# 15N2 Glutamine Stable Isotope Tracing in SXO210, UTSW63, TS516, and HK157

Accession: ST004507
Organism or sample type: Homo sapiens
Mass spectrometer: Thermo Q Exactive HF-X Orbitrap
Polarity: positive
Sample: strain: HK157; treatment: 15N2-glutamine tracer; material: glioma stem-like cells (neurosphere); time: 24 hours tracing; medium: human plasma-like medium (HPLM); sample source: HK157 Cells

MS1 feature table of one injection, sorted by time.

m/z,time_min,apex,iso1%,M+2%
136.021,2.52,1.3e5,-,-
320.293,2.52,5.3e4,-,-
212.101,2.52,2.8e4,-,-
239.138,2.52,2.7e4,-,-
190.125,2.52,2.3e4,-,-
135.080,2.52,2.2e4,-,-
745.554,2.52,2.0e4,-,-
135.101,2.54,3.4e4,-,-
126.970,2.54,3.2e4,-,-
178.035,2.54,2.5e4,-,-
162.076,2.54,2.2e4,-,-
148.096,2.56,7.5e4,-,-
130.086,2.56,7.4e4,-,-
213.195,2.56,4.4e4,-,-
262.936,2.56,4.2e4,-,-
368.062,2.56,4.0e4,-,-
812.613,2.56,2.8e4,-,-
211.136,2.56,2.5e4,-,-
93.070,2.56,2.4e4,-,-
228.232,2.58,3.6e4,-,-
160.914,2.58,3.4e4,-,-
176.888,2.58,2.8e4,-,-
98.071,2.58,2.2e4,-,-
152.948,2.60,2.4e5,-,-
170.920,2.60,5.6e4,-,-
167.078,2.60,2.3e4,-,-
167.092,2.62,1.6e5,-,-
154.946,2.62,9.9e4,-,-
235.912,2.62,6.2e4,-,-
76.058,2.62,5.1e4,-,-
140.107,2.62,3.5e4,-,-
142.086,2.62,3.2e4,-,-
208.020,2.62,3.2e4,-,-
247.033,2.62,3.0e4,-,-
277.190,2.62,2.6e4,-,-
630.550,2.62,2.2e4,-,-
168.922,2.64,1.1e5,-,-
233.914,2.64,7.7e4,-,-
103.955,2.64,3.1e4,-,-
237.115,2.64,2.7e4,-,-
334.009,2.64,2.4e4,-,-
780.551,2.64,2.2e4,-,-
324.844,2.64,2.1e4,-,-
192.862,2.66,2.4e4,-,-
118.064,2.68,3.3e4,-,-
146.081,2.70,2.6e4,-,-
235.118,2.70,2.3e4,-,-
398.324,2.70,2.3e4,-,-
158.081,2.72,5.0e4,-,-
284.294,2.72,3.2e4,-,-
76.076,2.72,2.4e4,-,-
188.091,2.74,1.1e5,-,-
238.140,2.74,3.4e4,-,-
208.934,2.74,3.3e4,-,-
252.143,2.74,3.1e4,-,-
218.153,2.74,2.4e4,-,-
421.171,2.74,2.1e4,-,-
300.963,2.76,2.6e4,-,-
241.936,2.76,2.2e4,-,-
126.055,2.76,2.0e4,-,-
259.128,2.78,1.5e5,16,-
212.100,2.78,3.6e4,-,-
206.066,2.78,3.3e4,-,-
261.072,2.80,6.5e4,-,-
224.850,2.80,5.3e4,-,-
128.070,2.80,4.7e4,-,-
216.159,2.80,3.5e4,-,-
139.048,2.80,2.9e4,-,-
115.086,2.80,2.6e4,-,-
679.435,2.80,2.0e4,-,-
223.117,2.81,9.5e4,-,-
232.953,2.81,2.8e4,-,-
94.065,2.81,2.5e4,-,-
231.069,2.81,2.2e4,-,-
119.126,2.81,2.1e4,-,-
193.158,2.81,2.0e4,-,-
322.076,2.83,2.4e4,-,-
657.579,2.83,2.1e4,-,-
117.065,2.85,5.0e4,-,-
123.091,2.85,2.2e4,-,-
87.080,2.85,2.1e4,-,-
240.881,2.87,3.2e4,-,-
212.088,2.87,3.2e4,-,-
268.103,2.87,2.7e4,-,-
167.154,2.87,2.6e4,-,-
843.590,2.87,2.0e4,-,-
72.044,2.89,3.8e4,-,-
240.143,2.89,3.1e4,-,-
152.070,2.91,1.2e5,-,-
124.075,2.91,2.0e4,-,-
134.081,2.93,1.3e5,-,-
198.148,2.93,8.4e4,-,-
134.060,2.93,4.4e4,-,-
226.054,2.93,2.5e4,-,-
355.062,2.95,1.4e5,-,-
168.065,2.95,5.8e4,-,-
106.086,2.95,4.9e4,-,-
108.080,2.95,4.7e4,-,-
286.309,2.95,2.8e4,-,-
150.055,2.95,2.8e4,-,-
